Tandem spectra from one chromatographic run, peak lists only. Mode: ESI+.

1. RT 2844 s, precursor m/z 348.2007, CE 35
257.891, int 132; 300.237, int 69; 313.200, int 60; 330.214, int 168; 330.987, int 999

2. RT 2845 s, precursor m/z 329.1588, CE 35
107.046, int 93; 151.055, int 254; 168.960, int 206; 227.147, int 116; 231.004, int 118; 238.148, int 55; 247.108, int 60; 252.959, int 194; 267.209, int 138; 285.189, int 180; 295.059, int 720; 303.229, int 47; 313.216, int 999; 322.124, int 140

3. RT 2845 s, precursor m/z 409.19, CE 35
203.000, int 111; 205.107, int 274; 229.045, int 99; 247.175, int 370; 265.107, int 240; 305.159, int 60; 306.019, int 43; 363.139, int 108; 373.362, int 113; 391.157, int 999

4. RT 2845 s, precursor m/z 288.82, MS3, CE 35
85.118, int 999; 144.880, int 325; 253.096, int 400

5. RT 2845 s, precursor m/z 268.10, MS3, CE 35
212.066, int 999; 252.280, int 67

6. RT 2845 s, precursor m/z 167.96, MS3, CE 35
57.183, int 55; 84.645, int 107; 109.402, int 149; 110.080, int 433; 125.975, int 756; 126.813, int 289; 137.888, int 245; 149.997, int 999

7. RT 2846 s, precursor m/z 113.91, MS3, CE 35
95.935, int 999

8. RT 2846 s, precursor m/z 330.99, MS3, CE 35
188.097, int 278; 267.231, int 256; 273.403, int 87; 303.151, int 999; 312.980, int 893

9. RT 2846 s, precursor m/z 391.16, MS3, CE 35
143.014, int 523; 161.299, int 928; 228.962, int 502; 266.288, int 735; 275.031, int 529; 288.936, int 391; 311.326, int 283; 313.224, int 399; 336.585, int 948; 343.531, int 851; 345.242, int 999

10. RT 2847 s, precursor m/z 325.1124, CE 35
126.981, int 47; 144.957, int 48; 162.883, int 256; 217.141, int 81; 246.909, int 83; 253.055, int 46; 258.841, int 151; 268.130, int 443; 269.207, int 479; 271.064, int 171; 288.333, int 185; 289.030, int 999; 307.133, int 299

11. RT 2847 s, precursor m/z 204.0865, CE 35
95.922, int 142; 113.904, int 540; 126.020, int 151; 138.025, int 280; 144.018, int 113; 150.030, int 78; 155.953, int 196; 167.929, int 999; 186.073, int 311

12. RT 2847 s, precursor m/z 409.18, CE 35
169.173, int 48; 205.142, int 63; 219.253, int 83; 247.188, int 233; 265.134, int 380; 278.225, int 67; 288.978, int 131; 303.052, int 45; 349.296, int 74; 373.135, int 263; 379.792, int 71; 391.206, int 999

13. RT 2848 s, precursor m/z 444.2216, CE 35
277.193, int 73; 282.240, int 87; 323.167, int 147; 326.025, int 66; 328.930, int 244; 339.189, int 64; 354.296, int 415; 356.285, int 71; 370.351, int 143; 391.110, int 69; 397.971, int 61; 400.226, int 69; 408.700, int 402; 409.384, int 80; 426.390, int 999; 427.221, int 899; 435.040, int 238

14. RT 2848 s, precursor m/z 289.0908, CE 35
126.969, int 435; 145.085, int 68; 152.996, int 64; 162.993, int 107; 187.207, int 52; 200.111, int 90; 204.947, int 50; 210.908, int 73; 213.156, int 49; 215.042, int 45; 223.064, int 153; 234.947, int 63; 240.995, int 46; 243.222, int 61; 252.964, int 315; 265.127, int 65; 271.034, int 999; 280.113, int 224

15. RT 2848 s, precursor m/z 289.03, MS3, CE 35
155.000, int 380; 215.346, int 999; 270.923, int 468

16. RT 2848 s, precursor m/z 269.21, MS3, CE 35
61.734, int 83; 212.151, int 167; 213.062, int 999

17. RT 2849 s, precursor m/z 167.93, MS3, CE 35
107.901, int 67; 110.026, int 999; 124.002, int 79; 125.981, int 393; 126.953, int 206; 138.033, int 103; 150.026, int 291

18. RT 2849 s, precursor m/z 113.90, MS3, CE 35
95.915, int 999

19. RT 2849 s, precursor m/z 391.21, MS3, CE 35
161.041, int 906; 187.247, int 999; 205.133, int 855; 319.377, int 343; 343.450, int 934; 344.454, int 987; 345.531, int 276; 347.252, int 464; 373.382, int 507

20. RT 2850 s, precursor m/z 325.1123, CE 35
217.080, int 68; 252.835, int 95; 258.751, int 71; 268.260, int 270; 269.261, int 518; 271.078, int 212; 289.005, int 999; 307.169, int 327

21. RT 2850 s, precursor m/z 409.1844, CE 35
205.050, int 241; 229.133, int 90; 247.118, int 386; 252.832, int 43; 255.106, int 46; 265.072, int 108; 293.071, int 62; 319.847, int 54; 337.278, int 55; 372.680, int 80; 373.355, int 91; 391.199, int 999; 392.182, int 114

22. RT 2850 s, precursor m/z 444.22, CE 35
263.959, int 65; 265.093, int 58; 282.199, int 52; 329.168, int 399; 340.158, int 40; 341.688, int 61; 349.249, int 62; 362.861, int 41; 368.179, int 57; 390.698, int 126; 398.172, int 53; 408.267, int 106; 409.139, int 830; 425.297, int 235; 426.347, int 999; 426.974, int 862; 435.173, int 49

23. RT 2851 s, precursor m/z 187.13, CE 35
81.090, int 58; 84.956, int 70; 109.066, int 113; 110.990, int 107; 127.050, int 117; 140.959, int 100; 144.847, int 42; 145.924, int 83; 150.961, int 106; 156.896, int 159; 169.020, int 999

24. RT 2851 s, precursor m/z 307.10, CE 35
127.077, int 127; 145.004, int 390; 149.972, int 71; 180.119, int 113; 203.248, int 87; 205.155, int 52; 222.199, int 58; 229.111, int 89; 243.009, int 114; 245.085, int 67; 246.971, int 81; 260.862, int 125; 271.101, int 543; 277.160, int 133; 278.194, int 53; 279.196, int 160; 289.034, int 999; 298.313, int 162

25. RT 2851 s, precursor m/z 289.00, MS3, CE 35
99.039, int 109; 271.187, int 999

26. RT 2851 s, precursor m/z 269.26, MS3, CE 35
212.097, int 363; 213.137, int 999

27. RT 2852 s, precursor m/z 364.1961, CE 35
162.070, int 93; 259.139, int 176; 277.169, int 152; 310.953, int 386; 329.044, int 999; 346.072, int 49; 347.035, int 91

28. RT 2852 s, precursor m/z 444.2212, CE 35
214.072, int 133; 222.006, int 68; 280.238, int 87; 320.904, int 51; 329.272, int 236; 368.326, int 175; 391.080, int 296; 398.186, int 230; 400.479, int 48; 401.148, int 78; 405.843, int 141; 408.336, int 318; 409.271, int 740; 416.052, int 78; 420.067, int 55; 426.480, int 999; 427.151, int 799

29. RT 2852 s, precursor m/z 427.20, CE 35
223.280, int 83; 271.295, int 47; 298.133, int 109; 319.171, int 97; 336.272, int 112; 353.242, int 152; 385.908, int 41; 391.039, int 187; 397.229, int 82; 398.226, int 66; 409.200, int 999; 425.038, int 135

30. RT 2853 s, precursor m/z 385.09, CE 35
251.054, int 69; 259.046, int 42; 265.141, int 69; 276.974, int 310; 295.025, int 673; 306.997, int 66; 325.102, int 723; 349.092, int 411; 353.011, int 41; 367.075, int 999; 368.246, int 49

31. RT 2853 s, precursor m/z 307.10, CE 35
127.167, int 77; 145.050, int 700; 169.085, int 56; 172.826, int 61; 174.162, int 46; 187.013, int 83; 203.017, int 74; 253.137, int 161; 258.084, int 70; 258.803, int 97; 261.073, int 175; 269.910, int 72; 271.009, int 213; 275.333, int 138; 289.022, int 999; 290.251, int 47; 290.938, int 80; 292.183, int 58

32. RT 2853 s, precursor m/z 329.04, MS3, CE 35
106.931, int 76; 108.978, int 390; 119.304, int 120; 121.091, int 115; 166.946, int 999; 184.870, int 552; 228.996, int 45; 257.374, int 45; 262.820, int 289; 275.181, int 69; 293.486, int 59; 311.249, int 935

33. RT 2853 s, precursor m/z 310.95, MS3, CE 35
155.170, int 999; 165.167, int 792; 166.475, int 737; 167.138, int 989

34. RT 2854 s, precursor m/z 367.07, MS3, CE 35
161.873, int 49; 276.956, int 135; 283.144, int 50; 301.025, int 74; 313.193, int 45; 331.038, int 132; 337.183, int 58; 349.142, int 999

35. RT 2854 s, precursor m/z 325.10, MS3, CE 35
78.121, int 138; 234.936, int 195; 247.170, int 217; 265.023, int 161; 294.535, int 172; 307.067, int 999

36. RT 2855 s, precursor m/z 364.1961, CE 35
162.116, int 102; 162.998, int 47; 259.165, int 141; 277.042, int 215; 310.974, int 365; 329.218, int 999; 346.058, int 216; 347.152, int 106

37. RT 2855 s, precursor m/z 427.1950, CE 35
265.275, int 94; 307.180, int 43; 327.248, int 44; 336.992, int 196; 341.299, int 42; 353.146, int 43; 363.040, int 64; 367.300, int 141; 380.977, int 95; 386.338, int 52; 391.241, int 130; 408.141, int 72; 409.245, int 999; 410.299, int 140; 418.063, int 57

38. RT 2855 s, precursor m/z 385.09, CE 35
223.105, int 41; 259.158, int 54; 265.107, int 126; 267.208, int 69; 276.921, int 236; 286.979, int 59; 295.014, int 999; 300.689, int 70; 306.896, int 41; 325.058, int 725; 336.961, int 49; 349.129, int 588; 355.127, int 46; 367.168, int 783; 367.974, int 64

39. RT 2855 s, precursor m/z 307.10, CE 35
117.147, int 110; 145.001, int 824; 147.035, int 54; 172.878, int 70; 181.056, int 60; 211.023, int 291; 223.063, int 73; 225.053, int 61; 229.220, int 174; 231.268, int 59; 233.193, int 62; 243.083, int 85; 246.185, int 59; 268.203, int 69; 271.074, int 522; 271.949, int 88; 289.066, int 999; 289.950, int 90

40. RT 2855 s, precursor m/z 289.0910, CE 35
126.923, int 737; 134.987, int 81; 164.979, int 46; 175.108, int 97; 181.144, int 139; 215.171, int 44; 223.060, int 199; 226.061, int 145; 228.881, int 218; 235.139, int 75; 241.058, int 104; 242.943, int 220; 247.175, int 59; 252.944, int 240; 259.081, int 83; 261.103, int 62; 271.163, int 999; 280.242, int 294

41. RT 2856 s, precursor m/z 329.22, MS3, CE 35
108.894, int 388; 148.850, int 95; 155.038, int 377; 167.045, int 999; 184.804, int 458; 263.001, int 260; 293.365, int 161; 307.587, int 120; 311.134, int 589

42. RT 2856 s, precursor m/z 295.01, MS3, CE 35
176.164, int 203; 265.260, int 161; 276.995, int 999

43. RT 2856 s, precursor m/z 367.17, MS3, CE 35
239.485, int 57; 247.025, int 52; 276.977, int 66; 282.773, int 85; 312.972, int 45; 323.327, int 56; 337.110, int 195; 349.062, int 999

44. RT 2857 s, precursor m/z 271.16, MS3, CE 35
122.881, int 360; 177.088, int 476; 209.489, int 154; 224.939, int 957; 226.984, int 550; 229.229, int 429; 235.087, int 190; 241.079, int 999; 253.127, int 929

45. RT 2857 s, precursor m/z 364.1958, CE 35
259.185, int 88; 277.245, int 92; 311.016, int 219; 329.171, int 999; 346.320, int 143; 347.228, int 48

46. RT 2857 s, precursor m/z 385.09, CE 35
277.024, int 502; 295.159, int 734; 307.021, int 102; 323.670, int 61; 324.970, int 683; 348.963, int 311; 367.055, int 999; 368.143, int 61

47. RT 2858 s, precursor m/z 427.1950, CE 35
159.082, int 98; 247.292, int 79; 269.016, int 68; 272.884, int 58; 291.111, int 74; 323.064, int 75; 337.040, int 76; 353.176, int 44; 367.058, int 86; 373.114, int 71; 380.228, int 57; 381.024, int 96; 383.130, int 155; 388.762, int 83; 391.401, int 79; 404.753, int 204; 409.046, int 999; 420.180, int 70

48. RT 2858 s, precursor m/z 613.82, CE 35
319.830, int 243; 349.872, int 447; 386.858, int 120; 424.099, int 123; 434.446, int 193; 450.266, int 118; 451.324, int 470; 453.331, int 283; 468.344, int 142; 507.237, int 232; 523.649, int 958; 536.281, int 423; 570.546, int 184; 577.031, int 201; 595.236, int 696; 596.430, int 999; 597.360, int 160; 604.715, int 170

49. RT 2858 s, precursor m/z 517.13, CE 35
264.191, int 179; 297.241, int 176; 311.236, int 161; 386.462, int 108; 421.101, int 999; 470.938, int 352; 481.876, int 99; 490.359, int 264; 498.887, int 543; 499.554, int 216

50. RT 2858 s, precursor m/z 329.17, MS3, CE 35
106.853, int 79; 126.908, int 112; 145.090, int 65; 166.825, int 359; 184.979, int 268; 311.074, int 999

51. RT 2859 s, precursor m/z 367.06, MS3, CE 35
223.191, int 41; 247.081, int 96; 258.813, int 125; 264.880, int 41; 276.977, int 288; 301.101, int 229; 307.022, int 55; 319.029, int 58; 331.112, int 173; 337.214, int 80; 349.051, int 999

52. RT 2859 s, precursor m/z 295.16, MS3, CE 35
205.138, int 223; 258.906, int 158; 264.984, int 518; 276.914, int 999

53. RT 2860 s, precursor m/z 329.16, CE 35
126.906, int 56; 138.906, int 59; 166.994, int 483; 184.991, int 168; 252.984, int 59; 257.220, int 80; 269.309, int 52; 293.200, int 97; 311.111, int 999

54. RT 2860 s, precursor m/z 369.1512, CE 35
204.868, int 77; 207.116, int 402; 222.117, int 46; 279.065, int 149; 309.207, int 179; 310.185, int 53; 311.111, int 65; 322.819, int 42; 331.032, int 44; 333.169, int 102; 333.792, int 74; 339.096, int 46; 341.191, int 50; 350.257, int 88; 351.262, int 999; 352.153, int 102

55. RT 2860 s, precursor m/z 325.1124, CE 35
164.027, int 61; 242.232, int 999; 266.906, int 57; 270.276, int 81; 280.154, int 41; 289.276, int 42; 289.971, int 376; 295.823, int 98; 308.160, int 180; 309.152, int 80

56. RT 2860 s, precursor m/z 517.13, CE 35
354.991, int 62; 360.224, int 164; 365.239, int 56; 373.452, int 170; 382.088, int 147; 384.141, int 59; 388.897, int 87; 402.136, int 164; 409.200, int 86; 411.399, int 272; 413.304, int 251; 420.807, int 142; 424.315, int 195; 426.653, int 240; 457.484, int 320; 481.085, int 476; 497.908, int 110; 499.327, int 999

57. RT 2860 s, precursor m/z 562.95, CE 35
401.258, int 531; 403.149, int 180; 452.158, int 282; 454.813, int 197; 458.823, int 132; 496.332, int 114; 520.309, int 244; 528.037, int 199; 529.901, int 999; 544.300, int 165; 547.207, int 298; 549.990, int 572

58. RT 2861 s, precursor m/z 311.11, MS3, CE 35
107.052, int 300; 109.318, int 99; 111.005, int 81; 125.037, int 112; 167.074, int 182; 183.193, int 66; 229.070, int 206; 241.247, int 339; 254.574, int 72; 279.056, int 118; 281.482, int 66; 293.191, int 999

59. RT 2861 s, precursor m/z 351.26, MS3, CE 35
194.952, int 221; 206.561, int 199; 207.227, int 867; 211.050, int 214; 250.367, int 53; 291.283, int 170; 316.219, int 193; 321.071, int 60; 333.056, int 999

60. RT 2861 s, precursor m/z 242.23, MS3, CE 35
77.054, int 116; 93.410, int 254; 94.139, int 326; 103.194, int 50; 122.710, int 69; 130.883, int 304; 166.618, int 124; 169.360, int 63; 185.741, int 65; 196.042, int 999; 197.080, int 184; 214.081, int 409; 226.809, int 56

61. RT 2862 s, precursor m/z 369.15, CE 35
207.113, int 605; 278.998, int 171; 281.245, int 61; 309.235, int 324; 326.984, int 55; 341.368, int 73; 350.428, int 57; 351.256, int 999

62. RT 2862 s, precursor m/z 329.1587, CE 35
109.117, int 48; 121.107, int 69; 166.969, int 639; 185.057, int 275; 187.102, int 155; 200.963, int 44; 227.144, int 118; 252.843, int 73; 285.042, int 107; 311.136, int 999; 320.068, int 46

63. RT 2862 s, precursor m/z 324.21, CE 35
268.195, int 999

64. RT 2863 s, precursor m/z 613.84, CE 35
290.979, int 430; 333.215, int 590; 396.134, int 308; 407.680, int 380; 411.271, int 601; 451.420, int 628; 452.372, int 407; 484.299, int 624; 506.207, int 679; 513.108, int 347; 523.085, int 827; 529.193, int 519; 532.150, int 492; 543.516, int 560; 566.815, int 716; 567.615, int 335; 595.323, int 999; 596.432, int 677

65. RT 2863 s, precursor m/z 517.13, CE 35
327.305, int 68; 329.073, int 58; 337.351, int 268; 354.652, int 142; 365.131, int 80; 415.185, int 150; 422.480, int 72; 427.307, int 75; 456.543, int 68; 471.796, int 336; 498.412, int 999; 499.378, int 526

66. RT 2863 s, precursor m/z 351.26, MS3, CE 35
158.700, int 81; 163.644, int 102; 201.250, int 78; 207.060, int 101; 217.110, int 98; 225.253, int 163; 247.320, int 57; 251.072, int 123; 258.997, int 69; 285.156, int 100; 291.015, int 178; 292.062, int 79; 293.415, int 107; 306.966, int 62; 314.939, int 67; 321.354, int 104; 323.259, int 142; 333.348, int 999

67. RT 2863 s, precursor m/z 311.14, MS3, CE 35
92.862, int 202; 94.973, int 108; 106.880, int 247; 127.069, int 209; 143.128, int 77; 148.992, int 239; 151.061, int 177; 166.936, int 221; 188.300, int 207; 209.190, int 163; 263.092, int 227; 269.319, int 126; 293.221, int 999

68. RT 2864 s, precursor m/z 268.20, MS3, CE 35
212.070, int 999

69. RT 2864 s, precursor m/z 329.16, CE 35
109.007, int 89; 136.949, int 43; 144.888, int 159; 166.922, int 868; 185.001, int 349; 187.027, int 41; 247.240, int 42; 251.021, int 110; 252.913, int 160; 254.936, int 56; 257.233, int 58; 283.127, int 75; 285.179, int 44; 288.004, int 61; 293.058, int 237; 311.129, int 999

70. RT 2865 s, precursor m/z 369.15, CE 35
185.157, int 63; 207.095, int 537; 238.942, int 42; 249.164, int 59; 256.285, int 76; 267.214, int 64; 279.037, int 133; 307.305, int 77; 309.253, int 72; 323.195, int 54; 327.078, int 59; 333.052, int 128; 348.850, int 69; 351.321, int 999; 352.338, int 52

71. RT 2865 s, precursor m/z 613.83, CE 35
395.236, int 694; 398.184, int 398; 407.283, int 232; 433.428, int 670; 438.495, int 219; 443.170, int 249; 449.103, int 251; 452.217, int 292; 468.147, int 638; 523.711, int 270; 550.250, int 427; 551.342, int 225; 554.290, int 267; 570.493, int 443; 577.306, int 340; 594.535, int 375; 595.348, int 999; 596.338, int 709

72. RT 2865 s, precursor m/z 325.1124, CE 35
215.049, int 49; 242.168, int 999; 259.750, int 41; 268.134, int 153; 269.263, int 722; 270.312, int 191; 272.028, int 89; 280.310, int 139; 289.805, int 344; 307.308, int 57; 308.147, int 187; 309.113, int 95; 317.102, int 176

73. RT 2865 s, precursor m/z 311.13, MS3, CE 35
104.890, int 399; 106.999, int 493; 126.864, int 584; 136.935, int 224; 139.123, int 183; 166.313, int 431; 167.169, int 339; 178.956, int 235; 185.306, int 223; 203.299, int 296; 221.162, int 317; 241.268, int 216; 269.186, int 253; 269.989, int 224; 274.952, int 250; 282.998, int 219; 293.180, int 999; 301.100, int 216

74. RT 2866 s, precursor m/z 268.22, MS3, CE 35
212.108, int 999; 252.160, int 54

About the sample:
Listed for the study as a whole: food metagenome, blank sample
Instrument: LTQ-FT (Thermo Fisher Scientific)
Sample: food: Honey; organism: food metagenome
Title: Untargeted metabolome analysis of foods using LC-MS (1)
